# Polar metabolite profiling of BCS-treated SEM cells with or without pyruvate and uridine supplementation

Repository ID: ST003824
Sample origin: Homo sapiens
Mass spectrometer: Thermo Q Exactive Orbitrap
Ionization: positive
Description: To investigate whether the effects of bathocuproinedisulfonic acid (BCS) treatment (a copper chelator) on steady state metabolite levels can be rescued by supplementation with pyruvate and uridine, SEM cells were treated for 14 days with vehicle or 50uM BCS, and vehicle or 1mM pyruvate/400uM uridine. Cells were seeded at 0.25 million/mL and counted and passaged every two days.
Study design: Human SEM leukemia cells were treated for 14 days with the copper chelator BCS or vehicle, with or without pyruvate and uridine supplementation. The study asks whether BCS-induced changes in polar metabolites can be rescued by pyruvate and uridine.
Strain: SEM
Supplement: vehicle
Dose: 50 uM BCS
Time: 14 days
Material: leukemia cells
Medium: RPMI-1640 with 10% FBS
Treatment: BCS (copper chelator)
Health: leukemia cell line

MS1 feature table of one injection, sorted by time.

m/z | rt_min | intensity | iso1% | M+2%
172.152 | 7.31 | 1.6e5 | - | -
124.089 | 7.31 | 1.5e5 | - | -
199.180 | 7.31 | 1.4e5 | - | -
144.138 | 7.31 | 1.4e5 | - | -
213.159 | 7.31 | 1.2e5 | - | -
310.175 | 7.31 | 8.7e4 | - | -
186.112 | 7.31 | 8.5e4 | - | -
185.117 | 7.31 | 8.3e4 | - | -
198.149 | 7.31 | 8.1e4 | - | -
343.257 | 7.31 | 8.0e4 | - | -
290.268 | 7.31 | 7.6e4 | - | -
252.996 | 7.31 | 7.4e4 | - | -
87.104 | 7.31 | 7.3e4 | - | -
175.090 | 7.31 | 6.9e4 | - | -
233.174 | 7.31 | 6.6e4 | - | -
71.073 | 7.31 | 6.1e4 | - | -
95.060 | 7.31 | 5.1e4 | - | -
481.112 | 7.34 | 2.0e5 | - | -
778.507 | 7.34 | 2.0e5 | 49 | -
187.180 | 7.34 | 1.7e5 | - | -
231.133 | 7.34 | 1.6e5 | - | -
228.086 | 7.34 | 1.4e5 | - | -
150.127 | 7.34 | 1.3e5 | - | -
372.138 | 7.34 | 1.3e5 | - | -
219.018 | 7.34 | 1.3e5 | - | -
358.117 | 7.34 | 1.2e5 | - | -
244.093 | 7.34 | 1.1e5 | - | -
202.180 | 7.34 | 1.1e5 | - | -
309.040 | 7.34 | 8.1e4 | - | -
181.122 | 7.34 | 7.4e4 | - | -
295.056 | 7.34 | 6.6e4 | - | -
283.174 | 7.34 | 6.3e4 | - | -
279.092 | 7.34 | 5.7e4 | - | -
159.112 | 7.34 | 5.5e4 | - | -
207.123 | 7.34 | 5.0e4 | - | -
127.111 | 7.34 | 4.8e4 | - | -
384.151 | 7.36 | 5.6e5 | 19 | -
152.047 | 7.36 | 4.6e5 | - | -
296.130 | 7.36 | 2.8e5 | - | -
146.117 | 7.36 | 2.4e5 | - | -
122.080 | 7.36 | 2.3e5 | - | -
155.045 | 7.36 | 1.6e5 | - | -
237.169 | 7.36 | 1.3e5 | - | -
213.123 | 7.36 | 1.3e5 | - | -
354.201 | 7.36 | 1.2e5 | - | -
684.194 | 7.36 | 1.0e5 | - | -
295.210 | 7.36 | 1.0e5 | - | -
172.096 | 7.36 | 9.9e4 | - | -
142.122 | 7.36 | 8.3e4 | - | -
211.096 | 7.36 | 8.1e4 | - | -
451.005 | 7.36 | 8.0e4 | - | -
207.159 | 7.36 | 7.4e4 | - | -
196.126 | 7.36 | 6.6e4 | - | -
186.148 | 7.36 | 6.5e4 | - | -
139.112 | 7.36 | 6.5e4 | - | -
102.091 | 7.36 | 6.2e4 | - | -
184.037 | 7.36 | 6.1e4 | - | -
235.169 | 7.36 | 6.0e4 | - | -
538.162 | 7.36 | 5.7e4 | - | -
388.252 | 7.36 | 5.7e4 | - | -
71.085 | 7.36 | 5.5e4 | - | -
212.149 | 7.36 | 5.1e4 | - | -
158.092 | 7.39 | 2.2e5 | - | -
366.049 | 7.39 | 2.0e5 | - | -
157.097 | 7.39 | 1.9e5 | - | -
321.127 | 7.39 | 1.6e5 | - | -
116.048 | 7.39 | 1.2e5 | - | -
138.091 | 7.39 | 9.5e4 | - | -
116.093 | 7.39 | 8.7e4 | - | -
359.252 | 7.39 | 7.5e4 | - | -
141.091 | 7.39 | 6.6e4 | - | -
236.998 | 7.39 | 6.2e4 | - | -
421.320 | 7.39 | 5.1e4 | - | -
261.242 | 7.39 | 5.1e4 | - | -
294.053 | 7.41 | 3.5e5 | - | -
116.105 | 7.41 | 3.3e5 | - | -
172.133 | 7.41 | 1.8e5 | - | -
157.170 | 7.41 | 1.1e5 | - | -
178.159 | 7.41 | 8.5e4 | - | -
452.320 | 7.41 | 8.2e4 | - | -
611.178 | 7.41 | 7.3e4 | - | -
227.054 | 7.41 | 6.6e4 | - | -
147.091 | 7.41 | 6.5e4 | - | -
169.122 | 7.41 | 6.3e4 | - | -
304.247 | 7.41 | 6.1e4 | - | -
162.997 | 7.41 | 5.4e4 | - | -
141.138 | 7.41 | 5.3e4 | - | -
153.065 | 7.41 | 4.1e4 | - | -
241.154 | 7.44 | 6.0e5 | 14 | -
203.138 | 7.44 | 3.0e5 | - | -
456.161 | 7.44 | 1.1e5 | - | -
323.107 | 7.44 | 7.8e4 | - | -
314.145 | 7.44 | 7.4e4 | - | -
246.060 | 7.44 | 7.3e4 | - | -
647.454 | 7.44 | 7.2e4 | - | -
197.044 | 7.44 | 5.6e4 | - | -
277.200 | 7.44 | 5.5e4 | - | -
184.112 | 7.44 | 5.4e4 | - | -
125.096 | 7.44 | 5.0e4 | - | -
403.303 | 7.44 | 4.9e4 | - | -
122.096 | 7.46 | 5.0e5 | - | -
115.039 | 7.46 | 1.6e5 | - | -
130.122 | 7.46 | 1.5e5 | - | -
293.195 | 7.46 | 7.8e4 | - | -
276.195 | 7.46 | 5.8e4 | - | -
255.008 | 7.46 | 5.7e4 | - | -
285.057 | 7.49 | 4.1e5 | 13 | -
308.133 | 7.49 | 1.4e5 | - | -
230.065 | 7.49 | 1.3e5 | - | -
301.030 | 7.49 | 1.0e5 | - | -
164.143 | 7.49 | 8.4e4 | - | -
319.062 | 7.49 | 7.6e4 | - | -
249.184 | 7.49 | 6.6e4 | - | -
261.060 | 7.49 | 6.5e4 | - | -
193.158 | 7.49 | 5.9e4 | - | -
187.071 | 7.49 | 5.9e4 | - | -
438.376 | 7.49 | 5.3e4 | - | -
86.096 | 7.49 | 5.0e4 | - | -
344.226 | 7.49 | 4.1e4 | - | -
189.123 | 7.51 | 2.9e5 | 13 | -
150.076 | 7.51 | 1.0e5 | - | -
182.089 | 7.51 | 8.7e4 | - | -
367.047 | 7.51 | 7.3e4 | - | -
97.991 | 7.51 | 6.2e4 | - | -
137.059 | 7.51 | 5.7e4 | - | -
348.102 | 7.51 | 4.7e4 | - | -
137.071 | 7.51 | 4.5e4 | - | -
254.107 | 7.51 | 4.2e4 | - | -
444.148 | 7.54 | 5.1e5 | 22 | -
389.117 | 7.54 | 1.9e5 | - | -
192.117 | 7.54 | 1.4e5 | - | -
91.054 | 7.54 | 1.1e5 | - | -
139.119 | 7.54 | 8.6e4 | - | -
126.072 | 7.54 | 6.3e4 | - | -
233.134 | 7.54 | 5.5e4 | - | -
115.050 | 7.54 | 5.4e4 | - | -
77.038 | 7.54 | 4.6e4 | - | -
179.063 | 7.54 | 4.1e4 | - | -
237.196 | 7.54 | 4.1e4 | - | -
119.049 | 7.56 | 5.2e5 | 9 | -
147.044 | 7.56 | 4.6e5 | - | -
173.081 | 7.56 | 4.2e5 | - | -
212.102 | 7.56 | 3.8e5 | - | -
144.096 | 7.56 | 2.7e5 | - | -
124.087 | 7.56 | 2.1e5 | - | -
194.112 | 7.56 | 1.5e5 | - | -
382.132 | 7.56 | 1.3e5 | - | -
129.091 | 7.56 | 1.2e5 | - | -
118.065 | 7.56 | 1.1e5 | - | -
160.096 | 7.56 | 1.1e5 | - | -
98.077 | 7.56 | 7.9e4 | - | -
142.086 | 7.56 | 7.5e4 | - | -
114.072 | 7.56 | 6.6e4 | - | -
121.065 | 7.56 | 5.7e4 | - | -
256.078 | 7.56 | 4.8e4 | - | -
228.122 | 7.56 | 4.1e4 | - | -
399.144 | 7.59 | 3.0e5 | - | -
262.091 | 7.59 | 2.5e5 | - | -
177.159 | 7.59 | 1.5e5 | - | -
171.076 | 7.59 | 1.2e5 | - | -
191.111 | 7.59 | 8.0e4 | - | -
257.089 | 7.59 | 6.5e4 | - | -
188.128 | 7.59 | 6.1e4 | - | -
428.091 | 7.59 | 5.5e4 | - | -
89.071 | 7.59 | 4.8e4 | - | -
145.086 | 7.59 | 4.6e4 | - | -
166.097 | 7.59 | 4.5e4 | - | -
190.102 | 7.59 | 4.1e4 | - | -
189.087 | 7.61 | 1.9e5 | - | -
201.050 | 7.61 | 1.9e5 | - | -
575.126 | 7.61 | 1.3e5 | - | -
184.108 | 7.61 | 6.1e4 | - | -
431.382 | 7.61 | 5.3e4 | - | -
252.997 | 7.61 | 5.0e4 | - | -
287.221 | 7.61 | 4.7e4 | - | -
193.133 | 7.61 | 4.5e4 | - | -
168.138 | 7.61 | 4.3e4 | - | -
786.157 | 7.64 | 2.5e5 | 37 | -
319.075 | 7.64 | 6.3e4 | - | -
808.139 | 7.64 | 6.0e4 | - | -
229.154 | 7.66 | 1.8e5 | - | -
188.091 | 7.66 | 1.0e5 | - | -
170.081 | 7.66 | 8.9e4 | - | -
195.138 | 7.66 | 4.9e4 | - | -
223.032 | 7.66 | 4.5e4 | - | -
146.081 | 7.69 | 1.2e5 | - | -
257.026 | 7.69 | 7.1e4 | - | -
139.018 | 7.69 | 7.0e4 | - | -
391.126 | 7.74 | 6.6e4 | - | -
360.116 | 7.74 | 5.6e4 | - | -
119.081 | 7.74 | 4.5e4 | - | -
252.107 | 7.77 | 1.6e5 | - | -
327.102 | 7.77 | 1.6e5 | 24 | -
164.067 | 7.77 | 9.8e4 | - | -
224.058 | 7.77 | 6.0e4 | - | -
170.128 | 7.79 | 3.6e5 | - | -
359.011 | 7.79 | 9.2e4 | - | -
247.057 | 7.79 | 6.4e4 | - | -
161.092 | 7.79 | 5.4e4 | - | -
261.120 | 7.79 | 4.3e4 | - | -
430.089 | 7.82 | 1.5e5 | - | -
123.040 | 7.82 | 1.3e5 | - | -
280.102 | 7.82 | 7.7e4 | - | -
380.166 | 7.82 | 6.6e4 | - | -
343.232 | 7.82 | 5.9e4 | - | -
163.109 | 7.82 | 5.0e4 | - | -
87.104 | 7.82 | 4.0e4 | - | -
156.029 | 7.84 | 4.4e5 | - | -
230.113 | 7.84 | 1.7e5 | - | -
162.105 | 7.84 | 1.2e5 | - | -
162.118 | 7.84 | 6.6e4 | - | -
296.071 | 7.84 | 4.6e4 | - | -
162.121 | 7.84 | 4.2e4 | - | -
277.102 | 7.87 | 3.7e5 | - | -
89.034 | 7.87 | 1.8e5 | - | -
304.050 | 7.87 | 7.7e4 | - | -
201.087 | 7.87 | 5.6e4 | - | -
255.008 | 7.87 | 5.4e4 | - | -
251.987 | 7.87 | 4.4e4 | - | -
160.133 | 7.89 | 3.7e5 | 10 | -
336.022 | 7.89 | 2.5e5 | - | -
292.113 | 7.89 | 1.5e5 | - | -
134.081 | 7.89 | 1.3e5 | - | -
276.090 | 7.89 | 7.2e4 | - | -
597.969 | 7.89 | 5.5e4 | - | -
293.062 | 7.89 | 4.8e4 | - | -
277.088 | 7.92 | 4.1e5 | - | -
195.037 | 7.92 | 1.4e5 | - | -
329.060 | 7.97 | 3.5e5 | - | -
351.042 | 7.97 | 3.0e5 | - | -
229.081 | 7.97 | 2.8e5 | - | -
192.086 | 7.97 | 2.0e5 | - | -
144.102 | 7.97 | 1.7e5 | - | -
202.082 | 7.97 | 8.1e4 | - | -
367.015 | 7.97 | 5.1e4 | - | -
179.128 | 7.97 | 4.3e4 | - | -
374.164 | 7.97 | 4.3e4 | - | -
173.092 | 7.99 | 6.0e5 | 7 | -
122.084 | 7.99 | 5.1e5 | - | -
205.191 | 7.99 | 3.0e5 | - | -
367.092 | 7.99 | 1.1e5 | - | -
118.122 | 7.99 | 7.6e4 | - | -
299.111 | 7.99 | 4.4e4 | - | -
168.065 | 7.99 | 4.4e4 | - | -
204.123 | 7.99 | 4.2e4 | - | -
156.102 | 8.02 | 1.7e5 | - | -
161.165 | 8.02 | 1.6e5 | - | -
221.113 | 8.02 | 1.3e5 | - | -
380.147 | 8.02 | 6.5e4 | - | -
116.143 | 8.02 | 4.4e4 | - | -
112.075 | 8.04 | 6.7e4 | - | -
186.149 | 8.04 | 4.6e4 | - | -
244.128 | 8.07 | 1.7e5 | - | -
219.097 | 8.07 | 1.5e5 | - | -
209.003 | 8.07 | 9.5e4 | - | -
275.074 | 8.07 | 6.9e4 | - | -
311.107 | 8.10 | 1.3e5 | - | -
74.023 | 8.10 | 9.1e4 | - | -
188.035 | 8.10 | 6.1e4 | - | -
163.071 | 8.10 | 5.8e4 | - | -
200.016 | 8.10 | 5.8e4 | - | -
173.164 | 8.10 | 5.5e4 | - | -
149.026 | 8.12 | 5.4e5 | - | -
185.055 | 8.12 | 3.6e5 | - | -
148.097 | 8.12 | 2.6e5 | - | -
178.122 | 8.12 | 1.6e5 | - | -
167.045 | 8.12 | 1.4e5 | - | -
362.084 | 8.12 | 1.4e5 | - | -
469.275 | 8.12 | 1.1e5 | - | -
137.034 | 8.12 | 9.6e4 | - | -
147.022 | 8.12 | 9.3e4 | - | -
310.110 | 8.12 | 5.3e4 | - | -
274.187 | 8.12 | 4.3e4 | - | -
385.127 | 8.15 | 6.1e5 | 19 | -
151.029 | 8.15 | 2.0e5 | - | -
359.037 | 8.15 | 1.1e5 | - | -
331.043 | 8.15 | 1.1e5 | - | -
296.096 | 8.15 | 1.0e5 | - | -
303.081 | 8.15 | 9.4e4 | - | -
213.015 | 8.15 | 9.4e4 | - | -
276.118 | 8.15 | 7.4e4 | - | -
228.122 | 8.15 | 4.9e4 | - | -
309.040 | 8.15 | 4.6e4 | - | -
247.128 | 8.17 | 4.8e5 | - | -
247.078 | 8.17 | 1.7e5 | - | -
224.112 | 8.17 | 1.0e5 | - | -
159.076 | 8.17 | 8.5e4 | - | -
171.040 | 8.17 | 7.7e4 | - | -
115.075 | 8.17 | 5.4e4 | - | -
194.117 | 8.19 | 2.2e5 | - | -
303.048 | 8.19 | 1.2e5 | - | -
279.118 | 8.19 | 9.4e4 | - | -
441.055 | 8.19 | 8.5e4 | - | -
432.100 | 8.19 | 6.7e4 | - | -
106.086 | 8.22 | 5.6e5 | - | -
203.102 | 8.22 | 3.6e5 | - | -
140.070 | 8.22 | 2.3e5 | - | -
180.086 | 8.22 | 2.2e5 | - | -
413.060 | 8.22 | 2.0e5 | - | -
305.110 | 8.22 | 1.3e5 | - | -
150.076 | 8.22 | 1.1e5 | - | -
168.069 | 8.22 | 1.0e5 | - | -
358.053 | 8.22 | 8.5e4 | - | -
284.196 | 8.22 | 7.5e4 | - | -
788.608 | 8.22 | 6.1e4 | - | -
117.113 | 8.22 | 6.0e4 | - | -
186.076 | 8.24 | 5.1e5 | - | -
98.984 | 8.24 | 4.9e5 | - | -
292.114 | 8.24 | 4.2e5 | - | -
366.114 | 8.24 | 3.9e5 | - | -
270.148 | 8.24 | 3.1e5 | - | -
253.103 | 8.24 | 3.0e5 | - | -
291.021 | 8.24 | 2.8e5 | - | -
195.061 | 8.24 | 2.2e5 | - | -
214.071 | 8.24 | 2.1e5 | - | -
122.084 | 8.24 | 2.0e5 | - | -
160.024 | 8.24 | 1.8e5 | - | -
515.089 | 8.24 | 1.7e5 | - | -
349.086 | 8.24 | 1.6e5 | - | -
298.093 | 8.24 | 1.5e5 | - | -
127.050 | 8.24 | 1.3e5 | - | -
569.059 | 8.24 | 1.3e5 | - | -
212.105 | 8.24 | 1.3e5 | - | -
89.107 | 8.24 | 1.2e5 | - | -
350.119 | 8.24 | 1.2e5 | - | -
129.066 | 8.24 | 1.2e5 | - | -
336.071 | 8.24 | 9.9e4 | - | -
206.102 | 8.24 | 9.6e4 | - | -
207.086 | 8.24 | 9.4e4 | - | -
238.082 | 8.24 | 9.3e4 | - | -
189.050 | 8.24 | 9.3e4 | - | -
240.142 | 8.24 | 9.2e4 | - | -
289.030 | 8.24 | 9.0e4 | - | -
172.024 | 8.24 | 8.4e4 | - | -
391.078 | 8.24 | 8.2e4 | - | -
641.005 | 8.24 | 8.2e4 | - | -
140.010 | 8.24 | 7.9e4 | - | -
390.112 | 8.24 | 7.8e4 | - | -
403.135 | 8.24 | 7.1e4 | - | -
537.071 | 8.24 | 7.1e4 | - | -
645.013 | 8.24 | 7.1e4 | - | -
265.102 | 8.24 | 6.5e4 | - | -
184.038 | 8.24 | 6.0e4 | - | -
284.098 | 8.24 | 5.7e4 | - | -
446.148 | 8.24 | 5.5e4 | - | -
132.065 | 8.27 | 5.0e5 | - | -
146.165 | 8.27 | 4.5e5 | - | -
340.985 | 8.27 | 4.1e5 | - | -
183.086 | 8.27 | 3.4e5 | - | -
227.102 | 8.27 | 3.1e5 | - | -
215.055 | 8.27 | 2.9e5 | - | -
305.000 | 8.27 | 2.9e5 | - | -
810.127 | 8.27 | 2.6e5 | 36 | -
395.045 | 8.27 | 2.5e5 | - | -
194.084 | 8.27 | 2.2e5 | - | -
258.044 | 8.27 | 2.2e5 | - | -
245.112 | 8.27 | 2.1e5 | - | -
278.086 | 8.27 | 1.7e5 | - | -
250.050 | 8.27 | 1.6e5 | - | -
332.059 | 8.27 | 1.5e5 | - | -
514.054 | 8.27 | 1.4e5 | - | -
178.034 | 8.27 | 1.4e5 | - | -
552.058 | 8.27 | 1.4e5 | - | -
255.118 | 8.27 | 1.4e5 | - | -
158.081 | 8.27 | 1.3e5 | - | -
228.098 | 8.27 | 1.3e5 | - | -
300.993 | 8.27 | 1.2e5 | - | -
207.061 | 8.27 | 1.2e5 | - | -
354.082 | 8.27 | 1.2e5 | - | -
322.007 | 8.27 | 1.1e5 | - | -
185.044 | 8.27 | 1.1e5 | - | -
261.060 | 8.27 | 1.1e5 | - | -
197.044 | 8.27 | 1.0e5 | - | -
446.084 | 8.27 | 1.0e5 | - | -
289.054 | 8.27 | 9.3e4 | - | -
160.060 | 8.27 | 9.3e4 | - | -
306.995 | 8.27 | 9.2e4 | - | -
329.118 | 8.27 | 7.8e4 | - | -
510.046 | 8.27 | 7.7e4 | - | -
246.133 | 8.27 | 6.5e4 | - | -
244.117 | 8.27 | 6.1e4 | - | -
88.063 | 8.27 | 6.0e4 | - | -
171.101 | 8.27 | 5.4e4 | - | -
242.087 | 8.29 | 4.6e5 | - | -
84.044 | 8.29 | 4.5e5 | - | -
237.107 | 8.29 | 3.8e5 | - | -
442.057 | 8.29 | 3.7e5 | - | -
168.076 | 8.29 | 3.6e5 | - | -
90.055 | 8.29 | 3.4e5 | - | -
307.065 | 8.29 | 2.9e5 | 30 | -
360.967 | 8.29 | 2.8e5 | - | -
250.987 | 8.29 | 2.8e5 | - | -
224.076 | 8.29 | 2.4e5 | - | -
721.049 | 8.29 | 2.4e5 | - | -
168.011 | 8.29 | 2.1e5 | - | -
245.065 | 8.29 | 2.0e5 | - | -
217.081 | 8.29 | 1.7e5 | - | -
164.055 | 8.29 | 1.6e5 | - | -
240.071 | 8.29 | 1.5e5 | - | -
186.040 | 8.29 | 1.4e5 | - | -
